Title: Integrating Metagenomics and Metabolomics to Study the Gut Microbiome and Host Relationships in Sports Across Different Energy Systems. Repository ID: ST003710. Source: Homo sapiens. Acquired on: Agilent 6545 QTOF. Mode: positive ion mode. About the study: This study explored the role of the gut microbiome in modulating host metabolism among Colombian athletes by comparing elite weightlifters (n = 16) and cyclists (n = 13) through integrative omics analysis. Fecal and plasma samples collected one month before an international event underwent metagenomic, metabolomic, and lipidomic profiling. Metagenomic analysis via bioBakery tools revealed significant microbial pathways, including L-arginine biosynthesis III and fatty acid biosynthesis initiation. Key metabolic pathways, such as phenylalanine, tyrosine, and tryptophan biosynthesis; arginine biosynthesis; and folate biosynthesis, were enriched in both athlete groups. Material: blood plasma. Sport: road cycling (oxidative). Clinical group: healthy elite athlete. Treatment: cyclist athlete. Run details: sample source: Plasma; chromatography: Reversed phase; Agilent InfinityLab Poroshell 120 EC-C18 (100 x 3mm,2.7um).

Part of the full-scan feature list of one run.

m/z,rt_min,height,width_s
607.292,12.92,2.0e3,5
613.261,12.92,2.0e3,6
158.154,12.92,1.4e3,29
478.349,12.92,1.4e3,14
62.929,12.92,1.3e3,19
526.422,12.93,7.7e3,7
506.361,12.93,7.6e3,5
646.280,12.93,7.4e3,6
98.984,12.93,6.2e3,9
623.291,12.93,6.1e3,5
820.527,12.93,3.9e3,21
487.280,12.93,3.3e3,6
869.373,12.93,3.1e3,5
566.340,12.93,2.0e3,6
616.267,12.93,2.0e3,5
592.347,12.93,2.0e3,4
608.324,12.93,1.8e3,4
619.295,12.93,1.6e3,4
833.350,12.93,1.5e3,4
386.382,12.93,1.5e3,24
479.335,12.93,1.4e3,36
551.395,12.93,1.4e3,8
822.533,12.93,1.4e3,22
258.111,12.93,1.2e3,4
424.364,12.95,5.3e3,7
407.337,12.95,3.4e3,6
259.170,12.95,3.1e3,4
846.540,12.95,1.8e3,8
368.426,12.95,1.7e3,7
352.340,12.95,1.5e3,40
891.353,12.95,1.3e3,4
429.320,12.96,5.2e3,7
405.337,12.96,2.9e3,5
531.258,12.96,2.7e3,6
167.994,12.96,2.3e3,4
547.231,12.96,1.5e3,5
705.480,12.96,1.5e3,10
504.322,12.96,1.3e3,9
798.597,12.96,1.2e3,6
395.241,12.98,2.0e3,7
123.117,12.98,1.6e3,33
445.294,12.98,1.3e3,7
185.116,13.00,1.4e3,9
437.326,13.00,1.3e3,14
141.114,13.00,1.2e3,29
661.450,13.01,2.0e3,6
429.336,13.01,1.8e3,18
69.070,13.01,1.3e3,10
177.112,13.01,1.2e3,6
454.388,13.03,6.1e3,4
311.165,13.03,1.4e3,4
312.363,13.05,7.7e3,8
232.170,13.05,4.6e3,5
463.341,13.05,2.9e3,16
617.428,13.05,2.8e3,9
485.323,13.05,1.9e3,6
769.556,13.05,1.7e3,10
135.117,13.05,1.7e3,41
445.330,13.05,1.6e3,12
121.040,13.05,1.6e3,9
339.272,13.05,1.3e3,12
468.390,13.06,5.8e3,7
473.345,13.06,4.4e3,4
591.258,13.06,1.5e3,5
489.319,13.06,1.3e3,9
575.284,13.08,5.1e3,7
573.400,13.08,3.8e3,9
116.972,13.08,3.2e3,50
882.493,13.08,2.2e3,31
494.309,13.08,1.5e3,5
451.363,13.08,1.4e3,9
932.508,13.08,1.4e3,31
920.453,13.08,1.3e3,30
71.940,13.10,3.4e3,58
291.232,13.10,3.4e3,12
607.181,13.10,2.5e3,5
381.206,13.10,2.3e3,5
889.527,13.10,1.3e3,30
483.368,13.11,4.3e3,6
904.479,13.11,3.7e3,32
249.185,13.11,2.9e3,5
191.144,13.11,2.2e3,7
310.311,13.11,2.2e3,4
93.956,13.11,1.9e3,33
298.365,13.11,1.4e3,18
504.307,13.13,7.5e3,4
473.362,13.13,6.4e3,4
464.316,13.13,3.6e3,4
529.375,13.13,3.5e3,8
447.347,13.13,3.2e3,7
538.246,13.13,2.9e3,4
505.350,13.13,2.6e3,9
548.405,13.13,2.3e3,16
513.355,13.13,2.3e3,4
223.170,13.13,2.2e3,5
754.538,13.13,2.2e3,10
341.287,13.13,2.1e3,10
491.374,13.13,1.9e3,4
539.245,13.13,1.7e3,4
504.343,13.13,1.6e3,10
465.356,13.13,1.5e3,13
147.081,13.13,1.3e3,5
781.619,13.13,1.2e3,29
619.491,13.15,8.3e3,14
360.290,13.15,6.6e3,4
279.232,13.15,5.4e3,7
107.049,13.15,3.8e3,15
421.332,13.15,3.1e3,4
221.191,13.15,2.4e3,5
461.324,13.15,2.3e3,5
880.478,13.15,2.2e3,22
477.356,13.15,2.2e3,4
908.506,13.15,1.6e3,33
233.190,13.15,1.3e3,13
512.416,13.16,6.7e3,6
832.583,13.16,6.6e3,22
830.568,13.16,4.9e3,21
485.349,13.16,3.9e3,10
846.541,13.16,2.0e3,5
271.154,13.16,1.7e3,11
331.264,13.18,5.5e3,4
414.323,13.18,2.8e3,6
349.274,13.18,2.5e3,6
725.555,13.18,1.5e3,7
359.207,13.18,1.4e3,6
730.539,13.18,1.4e3,6
441.322,13.20,3.6e3,7
397.295,13.20,2.7e3,11
618.265,13.20,1.5e3,7
315.180,13.20,1.5e3,16
746.568,13.20,1.2e3,23
812.512,13.21,8.0e3,6
623.291,13.21,7.2e3,8
543.345,13.21,6.0e3,5
125.000,13.21,5.9e3,8
258.110,13.21,5.6e3,6
797.038,13.21,5.2e3,6
314.030,13.21,5.0e3,6
607.290,13.21,3.2e3,8
606.289,13.21,3.1e3,9
166.063,13.21,2.4e3,4
814.568,13.21,2.1e3,8
628.475,13.21,2.1e3,4
942.614,13.21,1.5e3,5
863.975,13.21,1.4e3,4
580.292,13.23,6.2e3,7
1070.219,13.23,5.3e3,4
550.387,13.23,5.2e3,5
619.296,13.23,4.7e3,7
535.357,13.23,4.2e3,6
805.027,13.23,3.3e3,4
608.323,13.23,3.0e3,7
1066.710,13.23,3.0e3,4
316.026,13.23,2.7e3,4
825.002,13.23,2.5e3,5
563.823,13.23,1.9e3,4
841.982,13.23,1.4e3,5
932.115,13.23,1.4e3,4
602.293,13.23,1.4e3,4
487.280,13.25,6.3e3,8
869.375,13.25,5.5e3,7
556.443,13.25,4.3e3,16
1091.701,13.25,3.6e3,7
566.340,13.25,3.5e3,8
606.285,13.25,3.2e3,10
592.348,13.25,3.0e3,7
184.111,13.25,2.5e3,7
613.261,13.25,1.6e3,8
177.112,13.25,1.4e3,18
646.279,13.28,8.4e3,7
681.430,13.28,1.9e3,9
891.356,13.28,1.8e3,8
820.626,13.28,1.7e3,13
833.350,13.28,1.5e3,7
687.545,13.28,1.4e3,18
590.470,13.28,1.3e3,11
600.468,13.29,4.4e3,9
820.527,13.29,3.9e3,48
798.599,13.29,1.6e3,22
341.287,13.29,1.4e3,13
150.026,13.31,1.6e3,12
644.494,13.33,4.7e3,9
725.558,13.33,1.4e3,24
689.560,13.33,1.3e3,7
477.359,13.33,1.3e3,9
279.093,13.34,1.6e3,17
233.190,13.34,1.6e3,8
536.371,13.34,1.5e3,6
281.050,13.36,3.1e3,4
73.945,13.36,1.4e3,15
521.316,13.36,1.4e3,8
679.508,13.36,1.3e3,8
461.325,13.38,2.9e3,5
421.331,13.38,2.8e3,6
519.405,13.38,2.5e3,5
383.205,13.38,2.2e3,42
57.070,13.38,1.5e3,20
439.345,13.38,1.3e3,10
787.662,13.39,3.2e3,10
319.300,13.39,2.3e3,14
529.375,13.39,1.9e3,23
820.588,13.39,1.9e3,22
346.009,13.39,1.5e3,50
529.351,13.41,5.1e3,4
282.279,13.41,4.7e3,5
223.170,13.41,3.1e3,4
376.320,13.41,2.7e3,4
249.185,13.41,1.8e3,25
864.495,13.41,1.4e3,11
431.392,13.41,1.3e3,20
776.572,13.43,2.8e3,10
468.443,13.44,6.1e3,5
195.122,13.44,1.7e3,27
862.573,13.44,1.6e3,6
922.463,13.44,1.5e3,5
105.033,13.44,1.5e3,47
480.336,13.44,1.3e3,14
583.326,13.46,3.0e3,8
115.964,13.46,2.3e3,84
93.956,13.46,2.1e3,41
885.498,13.46,1.7e3,30
797.588,13.46,1.5e3,9
478.352,13.46,1.4e3,14
121.040,13.46,1.4e3,15
910.513,13.48,1.3e3,18
503.335,13.49,7.3e3,4
261.221,13.49,1.9e3,4
824.554,13.49,1.5e3,6
177.127,13.49,1.5e3,11
98.972,13.49,1.4e3,44
688.521,13.51,4.1e3,6
572.370,13.51,4.0e3,5
97.065,13.51,3.7e3,5
157.122,13.51,3.4e3,6
97.101,13.51,3.3e3,7
732.605,13.51,3.0e3,24
222.113,13.51,1.5e3,27
81.070,13.51,1.5e3,15
818.548,13.51,1.2e3,7
287.222,13.53,2.9e3,6
167.106,13.53,2.1e3,11
736.521,13.53,1.8e3,24
131.085,13.53,1.7e3,11
511.325,13.53,1.3e3,14
165.055,13.53,1.3e3,17
467.372,13.54,2.8e3,8
55.055,13.54,2.3e3,13
788.666,13.54,1.6e3,24
886.500,13.54,1.4e3,18
585.374,13.54,1.2e3,21
890.508,13.54,1.2e3,7
223.169,13.56,5.9e3,7
644.495,13.56,4.9e3,6
228.232,13.56,4.1e3,6
507.365,13.56,4.0e3,5
450.320,13.56,3.5e3,8
107.049,13.56,3.0e3,24
513.418,13.56,1.3e3,6
726.544,13.56,1.3e3,21
828.556,13.56,1.2e3,5
428.337,13.58,1.8e3,10
579.221,13.58,1.6e3,20
692.494,13.58,1.6e3,28
163.148,13.58,1.4e3,15
100.957,13.59,6.6e3,130
463.342,13.59,2.9e3,7
678.504,13.59,2.0e3,10
59.050,13.59,1.3e3,5
199.170,13.61,6.4e3,4
600.469,13.61,5.0e3,7
648.468,13.61,2.2e3,23
163.075,13.61,2.2e3,14
429.337,13.61,1.8e3,26
221.154,13.61,1.5e3,12
207.174,13.61,1.2e3,11
552.403,13.62,7.4e3,5
344.316,13.62,2.2e3,5
781.623,13.64,1.4e3,17
575.267,13.64,1.3e3,8
96.937,13.64,1.3e3,8
556.443,13.66,7.2e3,6
580.417,13.66,2.2e3,10
574.265,13.66,2.1e3,15
75.954,13.66,1.3e3,23
532.374,13.67,4.7e3,6
386.382,13.67,1.9e3,39
604.443,13.67,1.8e3,26
907.495,13.67,1.6e3,25
530.359,13.69,2.5e3,6
592.471,13.69,1.9e3,50
716.520,13.69,1.6e3,41
864.488,13.69,1.5e3,26
558.404,13.71,3.9e3,9
101.060,13.71,1.5e3,34
71.086,13.71,1.4e3,7
431.391,13.71,1.4e3,4
560.415,13.71,1.4e3,25
825.551,13.71,1.2e3,8
577.405,13.71,1.2e3,8
468.390,13.72,8.1e3,5
399.326,13.72,4.6e3,5
425.214,13.72,4.2e3,5
129.018,13.72,3.4e3,11
561.415,13.72,3.0e3,8
185.081,13.72,2.8e3,8
451.363,13.72,2.8e3,5
139.003,13.72,2.3e3,6
98.972,13.72,1.8e3,23
111.007,13.72,1.8e3,6
754.579,13.72,1.6e3,24
502.330,13.72,1.2e3,24
481.350,13.74,6.4e3,5
431.352,13.74,1.7e3,43
380.316,13.74,1.7e3,7
403.358,13.74,1.3e3,12
597.509,13.74,1.3e3,11
158.154,13.74,1.3e3,20
719.535,13.74,1.3e3,30
361.222,13.74,1.2e3,8
376.319,13.76,7.7e3,7
424.364,13.76,5.5e3,7
407.337,13.76,5.5e3,7
479.371,13.76,5.4e3,4
319.299,13.76,3.7e3,7
568.458,13.76,3.3e3,5
339.272,13.76,2.9e3,11
448.350,13.76,1.7e3,29
121.072,13.76,1.5e3,28
628.465,13.76,1.5e3,15
473.363,13.76,1.4e3,13
949.482,13.76,1.4e3,21
338.377,13.76,1.3e3,17
230.248,13.76,1.3e3,5
319.285,13.77,5.5e3,8
536.391,13.77,3.6e3,9
746.566,13.77,2.1e3,30
297.241,13.77,2.1e3,10
519.404,13.77,1.9e3,18
617.476,13.77,1.8e3,23
419.317,13.77,1.6e3,49
380.337,13.77,1.6e3,9
205.122,13.77,1.6e3,6
163.112,13.77,1.3e3,13
764.523,13.77,1.3e3,21
386.233,13.79,4.8e3,5
445.332,13.79,2.7e3,12
132.102,13.79,2.0e3,25
149.059,13.79,1.6e3,45
372.253,13.79,1.4e3,5
861.503,13.79,1.2e3,28
838.552,13.81,2.0e3,8
890.500,13.81,1.3e3,14
821.623,13.81,1.3e3,45
514.377,13.82,3.1e3,10
489.356,13.82,3.1e3,14
177.112,13.82,1.5e3,31
74.938,13.82,1.2e3,37
787.662,13.84,4.2e3,8
449.363,13.84,3.7e3,10
788.556,13.84,2.0e3,22
492.367,13.84,1.8e3,7
621.500,13.84,1.7e3,29
504.342,13.84,1.6e3,13
931.499,13.84,1.5e3,36
585.375,13.84,1.4e3,16
866.495,13.84,1.4e3,18
150.027,13.84,1.2e3,11
799.542,13.84,1.2e3,17
281.248,13.86,6.8e3,10
456.406,13.86,6.0e3,5
781.589,13.86,2.7e3,16
794.525,13.86,2.3e3,11
459.307,13.86,1.4e3,45
835.661,13.86,1.3e3,19
388.395,13.87,5.3e3,5
485.382,13.87,2.3e3,12
299.258,13.87,2.2e3,17
117.935,13.87,1.6e3,14
421.331,13.87,1.4e3,9
507.272,13.89,6.6e3,5
904.479,13.89,4.8e3,46
133.101,13.89,4.8e3,6
485.322,13.89,3.1e3,11
475.340,13.89,1.7e3,6
389.343,13.89,1.4e3,9
230.248,13.89,1.4e3,14
948.479,13.89,1.3e3,42
75.955,13.89,1.3e3,8
890.528,13.89,1.2e3,13
507.367,13.91,8.0e3,10
882.493,13.91,3.6e3,39
467.372,13.91,2.9e3,6
788.669,13.91,2.0e3,18
482.381,13.91,1.6e3,6
577.483,13.91,1.6e3,21
102.955,13.91,1.5e3,46
271.320,13.91,1.4e3,25
730.538,13.91,1.3e3,12
785.696,13.91,1.3e3,10
570.459,13.91,1.3e3,20
